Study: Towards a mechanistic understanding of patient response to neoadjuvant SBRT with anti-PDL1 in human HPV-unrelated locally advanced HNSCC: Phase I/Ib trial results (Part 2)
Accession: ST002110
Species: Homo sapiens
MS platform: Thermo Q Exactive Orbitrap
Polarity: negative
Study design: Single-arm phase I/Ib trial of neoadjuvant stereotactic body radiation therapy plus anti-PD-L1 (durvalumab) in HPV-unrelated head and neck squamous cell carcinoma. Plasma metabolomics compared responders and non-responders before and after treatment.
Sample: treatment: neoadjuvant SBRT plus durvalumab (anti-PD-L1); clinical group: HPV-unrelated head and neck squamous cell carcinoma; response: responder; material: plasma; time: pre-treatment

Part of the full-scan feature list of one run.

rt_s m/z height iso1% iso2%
38 272.795 1.8e6 - -
38 208.845 1.7e6 - -
38 384.718 1.3e6 - -
38 324.762 1.3e6 - -
38 444.674 1.3e6 - -
38 154.880 1.2e6 - -
38 290.775 1.2e6 - -
38 212.839 1.2e6 - -
39 322.856 1.8e6 - -
39 278.830 1.4e6 - -
39 204.941 1.4e6 - -
39 272.929 1.3e6 - -
39 330.888 1.2e6 - -
39 264.897 1.2e6 - -
39 332.885 1.2e6 - -
39 206.938 8.3e5 - -
39 286.861 7.8e5 - -
39 288.858 6.9e5 - -
39 218.873 6.5e5 - -
39 220.871 6.1e5 - -
39 224.991 5.2e5 - -
39 138.874 5.1e5 - -
39 208.983 4.7e5 - -
39 160.914 4.4e5 - -
39 136.876 4.1e5 - -
39 302.874 3.7e5 - -
39 162.911 3.5e5 - -
39 89.023 3.4e8 3 1
39 201.037 6.2e7 7 -
39 146.982 3.4e7 3 33
39 102.955 1.1e7 - -
39 145.049 8.8e6 6 -
39 128.034 7.8e6 4 -
39 80.915 6.3e6 - -
39 78.917 5.9e6 - -
39 104.952 3.8e6 - -
39 282.958 1.6e6 - -
39 269.025 1.5e6 - -
39 258.997 1.2e6 - -
39 326.984 1.2e6 - -
39 340.916 1.1e6 - -
39 214.970 1.0e6 - -
39 337.013 9.5e5 - -
39 274.926 8.5e5 - -
39 296.973 7.7e5 - -
39 185.993 7.4e5 - -
39 342.913 6.9e5 - -
39 228.902 6.8e5 - -
39 190.932 6.2e5 - -
39 296.890 5.5e5 - -
39 354.932 5.4e5 - -
39 230.900 5.3e5 - -
39 203.020 5.0e5 - -
39 298.887 4.4e5 - -
39 300.877 4.1e5 - -
39 284.955 4.0e5 - -
39 242.918 3.7e5 - -
39 260.993 3.7e5 - -
39 310.989 3.3e5 - -
39 312.903 2.9e5 - -
39 216.967 2.7e5 - -
39 244.897 2.5e5 - -
39 101.059 2.5e5 - -
39 158.006 2.4e5 - -
39 378.893 2.4e5 - -
39 352.942 2.3e5 - -
39 87.007 2.1e7 3 -
39 157.011 2.1e7 4 1
39 171.026 8.4e6 4 -
39 116.971 4.2e6 - -
39 145.061 4.1e6 5 -
39 199.022 3.0e6 - -
39 124.006 1.9e6 - -
39 118.968 1.3e6 - -
39 292.987 1.1e6 - -
39 239.015 1.0e6 - -
39 224.999 9.8e5 - -
39 350.945 7.0e5 - -
39 238.931 6.6e5 - -
39 104.034 6.1e5 - -
39 364.961 6.0e5 - -
39 200.053 5.2e5 - -
39 257.075 4.3e5 - -
39 283.041 4.1e5 - -
39 196.022 4.1e5 - -
39 310.906 3.9e5 - -
39 419.016 3.5e5 - -
39 184.959 3.0e5 - -
39 324.921 2.9e5 - -
39 235.020 2.9e5 - -
39 280.978 2.8e5 - -
39 432.948 2.8e5 - -
39 446.964 2.7e5 - -
39 240.928 2.4e5 - -
40 167.020 2.2e7 6 -
40 215.032 6.3e6 6 34
40 269.088 6.0e6 8 -
40 88.039 1.6e6 - -
40 154.995 1.3e6 - -
40 215.053 1.3e6 - -
40 307.002 1.2e6 - -
40 71.012 1.0e6 - -
40 321.018 9.3e5 - -
40 389.005 8.3e5 - -
40 156.027 7.3e5 - -
40 169.011 7.0e5 - -
40 403.021 6.8e5 - -
40 374.990 6.8e5 - -
40 320.935 6.6e5 - -
40 334.950 6.5e5 - -
40 118.050 6.2e5 - -
40 213.049 6.1e5 - -
40 252.947 6.0e5 - -
40 253.030 5.9e5 - -
40 295.005 5.9e5 - -
40 348.966 5.3e5 - -
40 335.034 5.3e5 - -
40 235.008 5.0e5 - -
40 360.974 4.7e5 - -
40 239.077 4.6e5 - -
40 74.023 4.4e5 - -
40 416.953 4.3e5 - -
40 471.008 4.2e5 - -
40 267.072 4.0e5 - -
40 456.993 3.9e5 - -
40 402.938 3.7e5 - -
40 131.034 3.7e5 - -
40 306.919 3.6e5 - -
40 170.042 3.6e5 - -
40 131.081 3.5e5 - -
40 177.040 3.5e5 - -
40 186.038 3.4e5 - -
40 442.977 3.1e5 - -
40 168.017 3.0e5 - -
40 174.087 2.8e5 - -
40 227.065 2.7e5 - -
40 430.968 2.4e5 - -
40 498.956 2.3e5 - -
40 254.926 2.3e5 - -
40 370.958 2.3e5 - -
40 336.948 2.3e5 - -
40 103.039 1.4e7 4 -
40 141.016 1.4e7 4 -
40 179.055 6.6e6 6 -
40 225.061 2.7e6 - -
40 276.992 2.6e6 - -
40 262.976 2.5e6 - -
40 344.979 2.2e6 - -
40 291.007 2.0e6 - -
40 358.995 1.9e6 - -
40 330.964 1.9e6 - -
40 194.988 1.8e6 - -
40 180.972 1.7e6 - -
40 209.004 1.5e6 - -
40 101.023 1.3e6 - -
40 373.010 1.2e6 - -
40 426.982 1.1e6 - -
40 119.034 1.1e6 - -
40 412.967 1.0e6 - -
40 305.023 1.0e6 - -
40 161.044 9.5e5 - -
40 113.023 9.4e5 - -
40 223.019 9.0e5 - -
40 494.970 8.5e5 - -
40 154.061 7.7e5 - -
40 185.042 6.9e5 - -
40 143.034 6.7e5 - -
40 508.985 6.5e5 - -
40 100.998 5.0e5 - -
40 283.103 4.3e5 - -
40 387.026 4.2e5 - -
40 348.976 2.6e5 - -
40 114.055 2.3e6 - -
40 248.960 2.1e6 - -
40 182.043 9.2e5 - -
40 480.954 6.6e5 - -
40 181.070 3.9e5 - -
41 458.871 1.3e7 9 -
41 586.783 9.3e6 11 -
41 276.799 6.1e6 - -
41 117.054 2.0e6 - -
41 792.826 1.7e6 29 -
41 764.796 1.5e6 - -
41 670.721 1.3e6 15 33
41 83.049 1.1e6 - -
41 724.776 1.0e6 - -
41 486.866 9.9e5 - -
41 751.823 8.5e5 - -
41 161.986 7.7e5 - -
41 276.000 6.3e5 - -
41 326.088 5.9e5 - -
41 229.035 3.8e5 - -
41 197.031 3.7e5 - -
41 284.063 3.5e5 - -
41 502.861 3.4e5 - -
41 219.013 3.2e5 - -
41 260.023 3.1e5 - -
41 181.050 3.0e5 - -
41 228.085 2.9e5 - -
41 248.054 2.6e5 - -
